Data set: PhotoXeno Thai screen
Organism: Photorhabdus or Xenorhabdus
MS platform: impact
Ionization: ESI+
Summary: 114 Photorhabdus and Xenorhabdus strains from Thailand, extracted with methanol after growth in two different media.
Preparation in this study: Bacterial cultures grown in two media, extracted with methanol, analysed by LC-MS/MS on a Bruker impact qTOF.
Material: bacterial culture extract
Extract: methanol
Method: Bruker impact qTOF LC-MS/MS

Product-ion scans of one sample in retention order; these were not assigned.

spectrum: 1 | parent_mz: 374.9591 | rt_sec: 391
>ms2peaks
[374.962] 100
[368.958] 19
[369.292] 14
[129.102] 10
[294.893] 6
[363.283] 3
[257.197] 3
[295.226] 2
[372.957] 2
[263.139] 2
[373.292] 2
[97.100] 2
[369.958] 2
[174.127] 1

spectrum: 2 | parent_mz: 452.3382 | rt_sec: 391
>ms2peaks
[340.259] 100
[142.086] 87
[326.244] 82
[396.802] 41
[114.090] 35
[227.176] 30
[213.160] 30
[283.717] 30
[100.111] 28
[112.086] 28
[225.171] 27
[255.171] 20
[185.164] 19
[276.710] 19

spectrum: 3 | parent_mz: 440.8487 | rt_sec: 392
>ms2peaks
[340.260] 100
[396.802] 55
[283.718] 41
[276.710] 37
[202.191] 33
[340.762] 32
[326.244] 31
[397.303] 29
[220.168] 28
[142.086] 27
[227.175] 26
[100.111] 23
[284.219] 14
[333.251] 13

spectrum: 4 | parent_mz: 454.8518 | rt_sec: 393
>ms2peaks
[142.086] 100
[340.260] 97
[326.243] 97
[396.802] 40
[227.175] 37
[114.090] 37
[213.160] 33
[112.086] 29
[276.709] 28
[100.111] 27
[283.718] 26
[255.170] 25
[225.171] 24
[220.168] 21

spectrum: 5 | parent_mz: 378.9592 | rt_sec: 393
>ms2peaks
[374.962] 100
[375.296] 92
[378.962] 41
[129.101] 28
[369.292] 25
[368.959] 22
[375.964] 15
[294.892] 11
[376.780] 8
[295.227] 7
[369.958] 7
[257.197] 6
[372.958] 5
[377.283] 4

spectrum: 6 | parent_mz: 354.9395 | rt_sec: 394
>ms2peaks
[349.278] 100
[349.779] 42
[327.265] 27
[331.760] 13
[350.280] 11
[327.765] 8
[312.751] 6
[309.747] 6
[322.752] 6
[332.261] 5
[310.248] 5
[290.240] 4
[129.101] 4
[135.116] 3

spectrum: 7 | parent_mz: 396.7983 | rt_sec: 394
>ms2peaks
[374.962] 100
[375.296] 55
[129.101] 31
[385.293] 29
[368.958] 22
[369.292] 12
[257.198] 11
[376.781] 10
[159.093] 9
[130.064] 8
[385.793] 7
[126.054] 7
[326.308] 6
[363.281] 6

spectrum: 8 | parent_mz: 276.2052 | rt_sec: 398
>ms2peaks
[220.088] 100
[129.101] 47
[235.111] 19
[205.102] 19
[257.198] 15
[192.093] 12
[197.129] 11
[95.084] 9
[194.990] 8
[144.043] 8
[203.087] 8
[270.208] 7
[276.209] 7
[263.106] 6

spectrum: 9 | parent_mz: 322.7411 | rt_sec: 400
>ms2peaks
[129.103] 100
[152.948] 92
[132.079] 69
[144.080] 57
[130.088] 46
[120.081] 37
[205.133] 34
[245.129] 33
[108.043] 32
[134.978] 32
[158.063] 32
[172.075] 31
[128.083] 31
[227.119] 31

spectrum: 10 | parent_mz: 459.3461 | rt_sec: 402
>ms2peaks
[340.259] 100
[142.086] 93
[100.111] 78
[326.244] 67
[227.175] 38
[114.090] 37
[403.809] 36
[347.268] 35
[156.102] 34
[213.160] 33
[354.275] 28
[112.086] 26
[283.718] 25
[185.165] 23

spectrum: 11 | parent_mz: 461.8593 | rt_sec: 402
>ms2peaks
[340.260] 100
[142.086] 95
[326.244] 70
[100.111] 69
[227.175] 37
[403.810] 37
[114.090] 36
[156.101] 34
[213.160] 33
[347.267] 31
[283.718] 28
[354.275] 27
[185.165] 25
[112.086] 20

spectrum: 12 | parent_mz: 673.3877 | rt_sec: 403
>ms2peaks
[425.275] 100
[221.128] 26
[249.123] 23
[426.278] 17
[328.222] 16
[673.391] 14
[308.197] 11
[346.176] 9
[183.149] 6
[211.143] 6
[126.054] 5
[222.130] 4
[329.224] 4
[231.168] 4

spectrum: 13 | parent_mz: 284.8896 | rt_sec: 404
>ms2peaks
[129.101] 100
[220.088] 78
[257.198] 27
[221.092] 25
[205.101] 19
[192.092] 16
[235.111] 14
[144.043] 11
[203.086] 10
[95.084] 10
[97.100] 10
[222.161] 6
[204.092] 6
[240.171] 6

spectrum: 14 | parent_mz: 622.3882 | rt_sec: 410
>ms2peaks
[213.123] 100
[120.080] 41
[233.165] 24
[622.394] 20
[388.256] 17
[116.069] 13
[267.207] 11
[186.088] 11
[261.158] 10
[492.815] 10
[213.159] 9
[239.213] 9
[214.125] 8
[285.155] 8

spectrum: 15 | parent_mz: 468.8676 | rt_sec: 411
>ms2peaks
[100.111] 100
[114.090] 65
[142.086] 58
[128.106] 55
[156.102] 39
[340.259] 29
[227.176] 18
[326.244] 15
[210.149] 14
[213.160] 14
[269.186] 12
[185.166] 12
[290.725] 10
[354.276] 9

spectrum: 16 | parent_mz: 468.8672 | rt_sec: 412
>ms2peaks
[100.111] 100
[340.259] 94
[142.086] 62
[156.102] 52
[354.276] 51
[326.244] 51
[227.175] 32
[213.159] 31
[114.090] 30
[410.817] 25
[128.107] 19
[290.725] 17
[185.165] 16
[269.186] 16

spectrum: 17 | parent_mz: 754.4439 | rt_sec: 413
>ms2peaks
[425.275] 100
[754.447] 49
[426.278] 30
[328.223] 24
[120.080] 18
[211.144] 14
[245.128] 11
[308.197] 9
[330.180] 9
[572.344] 8
[356.161] 7
[683.374] 7
[183.112] 7
[183.148] 7

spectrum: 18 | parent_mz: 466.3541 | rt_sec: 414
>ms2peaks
[100.111] 100
[142.086] 81
[114.090] 63
[156.101] 57
[128.106] 46
[340.259] 27
[354.276] 24
[227.175] 21
[210.149] 20
[269.186] 15
[213.159] 15
[326.244] 14
[112.086] 13
[185.165] 13

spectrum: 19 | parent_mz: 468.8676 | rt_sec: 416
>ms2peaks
[340.259] 100
[100.111] 95
[142.085] 75
[326.244] 61
[354.276] 45
[156.101] 34
[114.090] 32
[227.175] 31
[347.268] 30
[213.159] 29
[269.186] 23
[390.239] 22
[185.165] 22
[341.262] 22

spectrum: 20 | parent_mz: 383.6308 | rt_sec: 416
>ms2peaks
[129.101] 100
[308.974] 92
[303.099] 83
[377.965] 69
[214.989] 53
[294.891] 43
[230.960] 35
[364.944] 31
[376.777] 29
[116.068] 28
[266.011] 26
[248.971] 25
[136.973] 24
[326.985] 23

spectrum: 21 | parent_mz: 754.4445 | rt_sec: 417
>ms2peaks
[425.275] 100
[754.446] 36
[120.080] 21
[328.223] 21
[426.280] 16
[211.145] 12
[217.133] 12
[683.376] 11
[245.128] 9
[637.367] 9
[308.197] 8
[356.161] 8
[726.449] 8
[572.338] 8

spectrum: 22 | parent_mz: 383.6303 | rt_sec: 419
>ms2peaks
[377.963] 100
[129.101] 88
[214.988] 60
[303.099] 59
[308.975] 58
[294.894] 53
[257.196] 43
[376.777] 43
[340.111] 32
[230.960] 32
[364.949] 29
[326.986] 25
[378.290] 25
[304.104] 25

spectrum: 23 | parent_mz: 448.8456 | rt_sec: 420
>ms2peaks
[448.849] 100
[129.101] 23
[439.845] 22
[412.207] 20
[116.069] 19
[155.069] 13
[173.077] 12
[412.711] 12
[144.047] 11
[257.199] 11
[440.340] 11
[130.063] 11
[447.291] 11
[120.077] 10

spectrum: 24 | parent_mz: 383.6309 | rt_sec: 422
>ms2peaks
[129.102] 100
[367.140] 90
[377.963] 83
[307.119] 75
[303.100] 55
[378.295] 55
[236.046] 47
[308.974] 42
[294.893] 41
[376.778] 30
[214.988] 29
[230.959] 25
[101.002] 22
[360.272] 21

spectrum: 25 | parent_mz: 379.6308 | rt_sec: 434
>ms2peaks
[129.102] 100
[257.196] 21
[188.070] 12
[195.149] 11
[130.064] 10
[222.065] 10
[95.085] 9
[303.101] 8
[205.131] 7
[159.093] 7
[212.175] 6
[97.101] 6
[368.259] 6
[130.106] 6

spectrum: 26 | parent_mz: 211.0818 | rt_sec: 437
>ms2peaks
[169.076] 100
[193.076] 85
[115.053] 35
[167.061] 29
[168.068] 18
[194.079] 15
[140.049] 12
[170.079] 11
[192.067] 11
[142.065] 10
[166.065] 8
[98.058] 6
[116.056] 6
[138.126] 4

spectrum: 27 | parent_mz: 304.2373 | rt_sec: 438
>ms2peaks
[144.080] 100
[129.102] 96
[184.076] 58
[257.165] 45
[134.955] 44
[172.076] 38
[105.069] 26
[146.060] 24
[257.199] 24
[159.093] 22
[150.950] 21
[201.101] 18
[145.086] 17
[160.025] 17

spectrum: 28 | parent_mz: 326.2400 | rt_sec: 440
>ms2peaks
[152.945] 100
[129.101] 75
[134.977] 58
[120.080] 57
[114.091] 53
[185.163] 52
[213.161] 47
[131.001] 36
[168.916] 23
[170.911] 21
[252.157] 20
[116.966] 19
[144.041] 19
[130.085] 18

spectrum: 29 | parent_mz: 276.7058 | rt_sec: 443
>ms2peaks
[192.094] 100
[220.088] 79
[191.086] 49
[203.085] 29
[202.078] 21
[204.093] 17
[205.103] 12
[235.112] 11
[115.053] 8
[105.069] 5
[197.128] 5
[219.081] 5
[150.999] 4
[189.069] 4

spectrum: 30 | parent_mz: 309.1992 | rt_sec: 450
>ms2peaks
[136.974] 100
[129.101] 38
[95.085] 30
[200.164] 29
[144.042] 24
[126.089] 21
[222.078] 20
[250.073] 19
[293.127] 19
[152.946] 18
[153.019] 18
[154.160] 18
[154.982] 18
[215.983] 18

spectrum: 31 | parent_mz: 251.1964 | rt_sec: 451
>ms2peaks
[207.112] 100
[122.022] 79
[95.084] 53
[128.106] 44
[112.039] 42
[140.035] 35
[119.084] 30
[121.100] 29
[121.074] 25
[129.109] 24
[107.084] 23
[186.023] 23
[202.078] 23
[131.086] 22

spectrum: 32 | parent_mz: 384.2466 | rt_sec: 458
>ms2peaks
[136.974] 100
[129.101] 63
[214.987] 23
[154.984] 19
[248.973] 16
[232.998] 14
[376.779] 14
[134.954] 14
[230.959] 12
[257.195] 12
[303.101] 12
[95.083] 11
[149.131] 10
[178.946] 10

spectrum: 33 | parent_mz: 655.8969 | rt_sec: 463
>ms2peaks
[342.203] 100
[329.182] 73
[455.287] 56
[225.123] 48
[314.207] 43
[243.134] 37
[187.108] 32
[428.249] 26
[343.206] 22
[568.371] 16
[456.285] 16
[642.379] 14
[312.229] 13
[330.186] 12

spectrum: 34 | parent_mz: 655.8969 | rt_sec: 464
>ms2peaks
[342.203] 100
[329.181] 81
[225.123] 67
[455.285] 58
[243.133] 51
[187.108] 38
[312.228] 31
[314.206] 29
[428.250] 26
[213.123] 21
[642.383] 19
[343.207] 19
[568.368] 19
[456.287] 17

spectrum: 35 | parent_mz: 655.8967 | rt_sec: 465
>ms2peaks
[342.203] 100
[329.182] 72
[455.288] 69
[225.123] 48
[312.228] 44
[243.134] 36
[187.108] 36
[314.208] 32
[425.312] 26
[568.370] 22
[213.123] 19
[428.251] 15
[343.204] 14
[143.117] 13

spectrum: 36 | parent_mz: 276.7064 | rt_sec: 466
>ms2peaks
[220.089] 100
[192.093] 79
[191.086] 45
[203.086] 27
[202.077] 18
[219.082] 13
[204.094] 10
[205.102] 9
[115.053] 8
[197.127] 7
[129.101] 6
[235.112] 6
[190.078] 6
[105.033] 5

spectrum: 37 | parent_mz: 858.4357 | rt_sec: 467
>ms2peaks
[425.276] 100
[287.106] 31
[858.437] 29
[426.278] 22
[407.265] 18
[308.196] 14
[328.223] 14
[434.175] 11
[572.344] 8
[211.144] 8
[176.074] 8
[172.111] 6
[830.444] 6
[406.180] 6

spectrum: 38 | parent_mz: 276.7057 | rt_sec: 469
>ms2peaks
[220.088] 100
[192.094] 40
[205.101] 18
[203.086] 10
[235.113] 9
[197.128] 9
[129.101] 5
[219.081] 5
[191.085] 5
[166.996] 4
[150.999] 3
[263.106] 3

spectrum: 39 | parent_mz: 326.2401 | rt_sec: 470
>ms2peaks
[152.947] 100
[105.068] 58
[129.103] 45
[137.923] 43
[220.090] 28
[229.109] 28
[134.954] 28
[289.122] 26
[238.106] 25
[150.950] 24
[170.958] 23
[298.134] 23
[123.113] 22
[134.980] 22

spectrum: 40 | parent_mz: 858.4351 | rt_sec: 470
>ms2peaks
[425.275] 100
[858.438] 41
[287.107] 26
[426.277] 26
[407.265] 18
[213.123] 15
[308.199] 13
[211.142] 12
[326.243] 12
[572.341] 12
[434.177] 10
[231.169] 9
[328.224] 9
[439.324] 9

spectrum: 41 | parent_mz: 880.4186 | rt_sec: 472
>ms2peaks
[880.416] 100
[199.110] 45
[425.271] 38
[691.375] 36
[877.479] 35
[175.034] 32
[213.126] 32
[283.164] 32
[563.286] 30
[457.208] 29
[637.852] 27
[426.281] 25
[448.225] 24
[534.182] 24

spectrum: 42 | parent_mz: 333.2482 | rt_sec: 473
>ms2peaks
[326.244] 100
[220.168] 81
[196.133] 56
[276.710] 52
[142.085] 37
[213.160] 36
[114.091] 34
[185.165] 33
[150.128] 33
[147.111] 23
[220.134] 22
[260.200] 19
[129.101] 18
[174.126] 16

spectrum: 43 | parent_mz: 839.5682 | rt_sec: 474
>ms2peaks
[326.243] 100
[439.328] 49
[196.133] 19
[327.247] 18
[552.411] 16
[213.160] 15
[440.331] 12
[665.494] 9
[185.165] 6
[553.415] 6
[142.086] 4
[666.498] 4
[227.175] 3

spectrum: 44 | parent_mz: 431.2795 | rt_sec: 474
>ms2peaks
[431.283] 100
[326.244] 75
[185.164] 51
[213.159] 37
[197.069] 37
[327.247] 29
[196.132] 17
[344.241] 15
[325.206] 14
[423.237] 13
[310.152] 12
[142.087] 11
[287.703] 10
[325.709] 9

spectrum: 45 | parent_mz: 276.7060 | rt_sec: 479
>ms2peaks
[220.088] 100
[192.093] 40
[235.111] 19
[203.085] 17
[150.129] 17
[205.102] 14
[185.164] 11
[213.159] 9
[191.086] 8
[231.081] 7
[142.042] 7
[114.091] 7
[197.127] 6
[129.101] 4

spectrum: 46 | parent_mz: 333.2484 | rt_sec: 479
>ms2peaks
[326.244] 100
[220.168] 87
[196.133] 32
[213.160] 29
[150.129] 29
[235.180] 27
[185.165] 23
[276.710] 19
[327.247] 16
[114.090] 13
[142.086] 9
[122.096] 8
[105.070] 7
[164.127] 4

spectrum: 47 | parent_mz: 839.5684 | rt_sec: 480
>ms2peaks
[326.244] 100
[439.327] 52
[327.246] 18
[552.412] 16
[196.134] 14
[213.160] 13
[440.331] 11
[665.497] 8
[553.415] 6
[142.086] 6
[425.276] 6
[666.499] 4
[185.165] 4

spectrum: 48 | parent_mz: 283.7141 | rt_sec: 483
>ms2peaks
[220.088] 100
[228.232] 62
[192.093] 37
[205.100] 15
[235.111] 15
[221.092] 13
[203.086] 12
[193.097] 6
[204.093] 5
[269.072] 5
[191.085] 4
[222.096] 3
[129.102] 3
[202.081] 3

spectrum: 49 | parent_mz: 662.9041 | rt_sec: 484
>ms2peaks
[329.183] 100
[356.217] 80
[469.302] 68
[187.108] 46
[239.138] 36
[257.150] 35
[370.234] 30
[357.221] 30
[253.155] 28
[582.384] 24
[328.224] 23
[330.186] 21
[428.253] 20
[662.910] 17

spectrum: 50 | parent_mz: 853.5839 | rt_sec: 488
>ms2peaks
[326.243] 100
[340.259] 71
[453.343] 59
[100.111] 29
[566.426] 28
[210.149] 25
[213.159] 23
[439.327] 23
[327.247] 19
[679.510] 17
[454.347] 16
[196.132] 15
[341.263] 14
[567.430] 10

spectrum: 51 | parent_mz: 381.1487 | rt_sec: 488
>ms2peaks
[381.152] 100
[295.117] 69
[209.077] 38
[195.063] 23
[129.103] 20
[303.101] 12
[296.122] 12
[114.090] 10
[213.159] 10
[171.149] 9
[294.890] 9
[130.064] 8
[257.195] 8
[101.004] 7

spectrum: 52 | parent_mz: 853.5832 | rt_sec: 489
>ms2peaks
[326.243] 100
[340.259] 91
[453.343] 71
[566.426] 35
[196.133] 21
[439.327] 19
[679.509] 19
[210.148] 19
[327.247] 19
[454.346] 18
[213.160] 17
[341.262] 17
[100.111] 13
[227.175] 12

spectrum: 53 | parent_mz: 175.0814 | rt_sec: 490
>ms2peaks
[130.064] 100
[101.001] 68
[103.054] 27
[128.050] 26
[128.064] 22
[118.066] 19
[131.068] 18
[107.000] 16
[117.070] 16
[127.052] 15
[155.056] 13
[105.072] 12
[132.047] 11
[138.014] 11

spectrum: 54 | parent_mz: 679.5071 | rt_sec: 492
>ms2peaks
[326.245] 100
[340.256] 98
[210.150] 81
[453.342] 71
[100.110] 64
[672.875] 57
[182.117] 51
[662.882] 49
[144.078] 45
[99.078] 44
[120.079] 41
[327.244] 41
[583.327] 41
[425.274] 40

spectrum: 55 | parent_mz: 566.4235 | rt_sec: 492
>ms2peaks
[566.430] 100
[340.261] 95
[563.378] 77
[210.148] 73
[196.133] 70
[326.242] 52
[453.339] 51
[100.111] 51
[199.182] 42
[341.263] 42
[227.177] 29
[564.384] 24
[142.085] 22
[449.025] 20

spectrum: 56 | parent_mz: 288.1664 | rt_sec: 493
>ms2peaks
[129.100] 100
[211.144] 95
[114.091] 60
[126.054] 34
[113.106] 33
[157.138] 33
[116.111] 32
[250.247] 29
[109.100] 27
[220.086] 27
[110.059] 26
[110.016] 25
[131.049] 25
[125.066] 23

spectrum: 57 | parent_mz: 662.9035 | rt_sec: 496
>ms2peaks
[356.218] 100
[329.182] 87
[469.302] 62
[187.108] 43
[328.223] 39
[129.101] 26
[428.250] 24
[582.386] 20
[642.382] 19
[357.220] 18
[239.140] 17
[370.233] 16
[330.184] 16
[483.318] 14

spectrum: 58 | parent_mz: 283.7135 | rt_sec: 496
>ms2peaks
[220.088] 100
[192.093] 29
[221.092] 20
[205.101] 15
[235.112] 15
[203.086] 9
[204.091] 8
[191.085] 6
[129.101] 5
[193.098] 5
[202.078] 5
[100.111] 4
[231.081] 4
[105.033] 3

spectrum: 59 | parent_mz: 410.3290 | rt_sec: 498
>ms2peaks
[326.244] 100
[220.168] 83
[196.133] 59
[276.710] 48
[114.090] 42
[150.129] 39
[144.080] 37
[213.160] 36
[185.165] 29
[142.085] 24
[274.192] 22
[327.247] 19
[277.211] 16
[197.136] 8

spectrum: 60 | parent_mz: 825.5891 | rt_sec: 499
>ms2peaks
[326.243] 100
[439.327] 55
[552.411] 25
[327.247] 18
[196.133] 18
[440.331] 14
[213.160] 14
[665.494] 9
[553.414] 8
[185.165] 5
[142.085] 4
[666.497] 3

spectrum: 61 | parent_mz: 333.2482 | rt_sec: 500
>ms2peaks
[220.168] 100
[326.243] 77
[150.130] 42
[276.709] 35
[114.090] 27
[185.166] 27
[196.134] 26
[213.160] 25
[277.213] 23
[327.245] 20
[142.085] 19
[214.162] 8
[260.196] 7
[179.963] 6

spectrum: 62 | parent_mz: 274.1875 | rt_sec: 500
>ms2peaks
[144.081] 100
[145.082] 23
[185.163] 21
[114.089] 19
[274.191] 18
[192.094] 18
[186.164] 17
[150.952] 17
[129.101] 16
[151.004] 16
[118.923] 15
[196.131] 14
[197.126] 14
[125.001] 13

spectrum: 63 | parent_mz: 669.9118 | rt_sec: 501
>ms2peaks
[370.233] 100
[329.182] 80
[483.317] 62
[253.154] 60
[271.165] 47
[187.108] 38
[342.238] 32
[596.399] 20
[371.235] 19
[428.250] 18
[642.380] 17
[484.319] 17
[330.185] 14
[570.355] 12

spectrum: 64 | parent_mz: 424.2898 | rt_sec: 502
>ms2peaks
[326.243] 100
[276.710] 58
[424.294] 56
[220.167] 42
[333.251] 37
[196.132] 36
[185.165] 31
[213.158] 29
[344.245] 28
[340.258] 28
[296.171] 24
[327.246] 24
[142.085] 23
[328.220] 18

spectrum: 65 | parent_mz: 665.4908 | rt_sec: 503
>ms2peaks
[329.181] 100
[253.155] 88
[187.108] 78
[370.234] 73
[271.165] 44
[483.317] 34
[143.117] 32
[428.251] 28
[182.118] 27
[342.238] 25
[267.170] 23
[298.176] 22
[384.249] 21
[258.145] 17

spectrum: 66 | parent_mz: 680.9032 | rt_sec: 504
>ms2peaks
[370.234] 100
[680.905] 78
[253.155] 69
[271.166] 49
[483.317] 47
[343.197] 43
[187.107] 38
[384.249] 33
[201.124] 30
[342.239] 26
[596.400] 24
[371.237] 24
[581.344] 19
[351.164] 17

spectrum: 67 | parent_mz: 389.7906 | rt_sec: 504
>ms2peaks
[142.086] 100
[312.228] 94
[213.160] 82
[326.244] 66
[276.710] 61
[171.149] 60
[220.168] 60
[196.134] 54
[269.701] 54
[235.180] 50
[114.090] 49
[227.175] 38
[333.252] 37
[136.973] 37

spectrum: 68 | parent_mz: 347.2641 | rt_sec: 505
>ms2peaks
[100.111] 100
[345.311] 48
[256.264] 47
[227.176] 44
[200.164] 44
[238.251] 41
[142.086] 39
[114.092] 32
[327.302] 30
[210.151] 28
[101.001] 26
[101.114] 23
[128.106] 21
[326.245] 20

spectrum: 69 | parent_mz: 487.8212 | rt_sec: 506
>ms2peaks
[326.244] 100
[487.827] 84
[185.165] 46
[213.160] 32
[484.373] 26
[327.249] 24
[197.068] 17
[344.241] 15
[381.752] 14
[310.151] 12
[400.786] 12
[147.112] 11
[196.134] 9
[439.327] 9

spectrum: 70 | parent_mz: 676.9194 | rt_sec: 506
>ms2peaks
[343.197] 100
[370.234] 100
[253.154] 65
[187.108] 64
[384.249] 60
[483.318] 58
[267.170] 50
[271.164] 47
[201.123] 46
[326.244] 45
[342.239] 44
[596.402] 42
[329.182] 34
[497.332] 34

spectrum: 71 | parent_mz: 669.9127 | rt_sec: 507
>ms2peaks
[370.234] 100
[329.182] 82
[483.318] 73
[187.108] 36
[253.155] 32
[342.239] 31
[371.238] 24
[642.382] 22
[384.250] 20
[428.250] 20
[596.405] 20
[484.320] 19
[129.101] 18
[330.185] 18

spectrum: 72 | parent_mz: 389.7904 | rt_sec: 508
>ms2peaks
[326.244] 100
[220.168] 90
[276.710] 72
[333.251] 42
[196.133] 35
[235.180] 31
[213.160] 28
[142.086] 24
[277.211] 19
[150.129] 17
[114.090] 17
[333.754] 15
[327.246] 14
[185.164] 10

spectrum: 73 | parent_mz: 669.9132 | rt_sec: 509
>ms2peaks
[370.234] 100
[329.182] 92
[483.318] 75
[342.239] 41
[187.107] 35
[253.155] 26
[428.251] 24
[129.101] 24
[371.236] 21
[596.402] 19
[642.381] 19
[484.318] 16
[330.185] 15
[271.165] 13

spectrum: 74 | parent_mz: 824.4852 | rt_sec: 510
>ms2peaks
[425.275] 100
[426.279] 19
[253.154] 19
[120.080] 15
[328.222] 9
[400.223] 6
[326.243] 5
[211.144] 5
[254.158] 3
[427.280] 3

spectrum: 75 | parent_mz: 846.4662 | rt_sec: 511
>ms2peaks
[846.468] 100
[747.404] 14
[100.111] 7
[748.403] 7
[340.260] 6
[594.321] 6
[341.263] 5
[425.277] 5
[326.244] 4
[454.345] 4
[447.257] 4
[342.264] 3
[455.347] 3
[634.317] 2

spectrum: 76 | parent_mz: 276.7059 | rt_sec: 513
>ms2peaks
[220.088] 100
[192.093] 34
[205.101] 18
[203.084] 14
[235.113] 14
[197.125] 7
[231.081] 6
[129.101] 5
[105.068] 5
[219.079] 4
[263.109] 4
[144.081] 4
[105.032] 4
[213.159] 3

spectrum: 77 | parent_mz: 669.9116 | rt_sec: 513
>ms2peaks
[370.233] 100
[329.182] 89
[483.317] 73
[187.107] 39
[342.238] 37
[428.251] 25
[129.101] 23
[371.236] 23
[642.381] 22
[253.154] 21
[596.401] 20
[484.319] 18
[214.144] 16
[330.186] 15

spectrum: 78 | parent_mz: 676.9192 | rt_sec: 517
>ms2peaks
[384.249] 100
[329.182] 77
[497.333] 61
[267.170] 60
[285.181] 37
[187.108] 33
[356.254] 25
[428.250] 21
[610.416] 20
[385.252] 19
[498.336] 18
[570.355] 16
[642.382] 15
[676.923] 15

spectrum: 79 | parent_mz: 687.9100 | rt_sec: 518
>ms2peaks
[384.249] 100
[687.913] 66
[267.170] 64
[497.334] 47
[187.108] 44
[285.181] 43
[343.197] 39
[356.254] 26
[201.123] 25
[329.181] 22
[385.252] 21
[498.336] 18
[351.164] 16
[214.144] 15

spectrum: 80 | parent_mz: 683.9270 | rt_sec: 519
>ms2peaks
[384.249] 100
[267.170] 65
[497.333] 51
[343.197] 50
[285.181] 37
[187.108] 29
[201.124] 24
[356.254] 24
[385.252] 22
[498.336] 16
[610.417] 15
[214.144] 14
[442.267] 13
[329.181] 13

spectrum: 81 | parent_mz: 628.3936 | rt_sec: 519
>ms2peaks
[384.250] 100
[232.129] 82
[267.170] 70
[497.334] 44
[285.180] 41
[331.198] 30
[356.254] 28
[385.252] 18
[545.330] 15
[143.118] 14
[521.829] 14
[161.092] 14
[298.176] 13
[214.144] 13

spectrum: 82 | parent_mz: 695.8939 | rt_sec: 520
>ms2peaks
[695.897] 100
[267.170] 9
[384.248] 9
[201.123] 6
[497.332] 3
[343.198] 3
[285.179] 3
[676.894] 3
[356.253] 3
[196.132] 2
[365.181] 2
[498.335] 2
[687.396] 2
[673.882] 2

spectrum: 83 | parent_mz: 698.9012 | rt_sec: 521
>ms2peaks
[698.905] 100
[695.898] 90
[696.398] 65
[696.900] 29
[694.921] 14
[384.250] 13
[267.170] 12
[201.123] 10
[695.423] 8
[497.332] 6
[356.252] 5
[285.179] 5
[196.132] 5
[385.252] 3

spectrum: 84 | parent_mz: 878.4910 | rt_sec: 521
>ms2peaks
[878.494] 100
[411.261] 72
[340.258] 24
[100.111] 21
[326.243] 19
[301.154] 18
[120.079] 16
[467.358] 16
[425.273] 15
[354.275] 15
[412.263] 14
[453.342] 12
[319.163] 10
[580.443] 9

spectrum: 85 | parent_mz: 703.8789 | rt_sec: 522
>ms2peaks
[703.886] 100
[699.407] 82
[699.906] 69
[267.171] 22
[700.406] 17
[384.249] 16
[681.368] 15
[285.181] 11
[698.903] 11
[196.134] 10
[659.852] 9
[681.867] 8
[700.909] 8
[340.259] 7

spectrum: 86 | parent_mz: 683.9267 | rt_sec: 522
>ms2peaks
[384.249] 100
[343.197] 63
[497.333] 57
[267.170] 55
[285.181] 38
[201.123] 35
[356.254] 26
[610.415] 22
[498.336] 20
[683.931] 19
[385.252] 19
[344.200] 17
[442.266] 14
[577.362] 14

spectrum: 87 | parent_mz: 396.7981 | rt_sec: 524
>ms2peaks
[340.259] 100
[283.718] 93
[227.176] 82
[100.111] 38
[235.180] 30
[284.219] 23
[340.761] 17
[196.133] 14
[326.244] 13
[341.262] 11
[210.149] 10
[142.085] 9
[213.159] 9
[157.138] 7

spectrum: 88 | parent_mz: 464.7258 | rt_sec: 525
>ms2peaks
[464.728] 100
[415.195] 55
[415.696] 25
[358.653] 24
[392.192] 15
[416.198] 9
[392.693] 8
[359.153] 7
[340.259] 5
[396.802] 3
[276.709] 3
[326.242] 3
[220.165] 2
[227.174] 2

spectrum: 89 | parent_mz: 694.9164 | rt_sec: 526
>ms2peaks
[384.251] 100
[186.147] 81
[201.124] 76
[694.923] 65
[398.266] 62
[511.345] 55
[272.157] 51
[299.193] 50
[438.811] 48
[143.117] 47
[545.817] 43
[691.901] 43
[399.268] 42
[453.336] 42

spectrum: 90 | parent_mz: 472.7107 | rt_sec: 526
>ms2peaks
[400.176] 100
[401.179] 64
[400.676] 49
[391.173] 47
[402.176] 47
[378.165] 32
[472.716] 31
[142.086] 29
[190.123] 29
[392.170] 29
[401.680] 27
[326.243] 24
[114.092] 24
[379.164] 23

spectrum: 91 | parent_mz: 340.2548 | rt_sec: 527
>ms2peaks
[114.090] 100
[100.111] 87
[326.245] 42
[150.129] 30
[142.086] 27
[212.237] 25
[185.163] 23
[196.133] 21
[210.148] 16
[128.106] 16
[213.160] 15
[258.246] 13
[157.137] 12
[220.168] 10
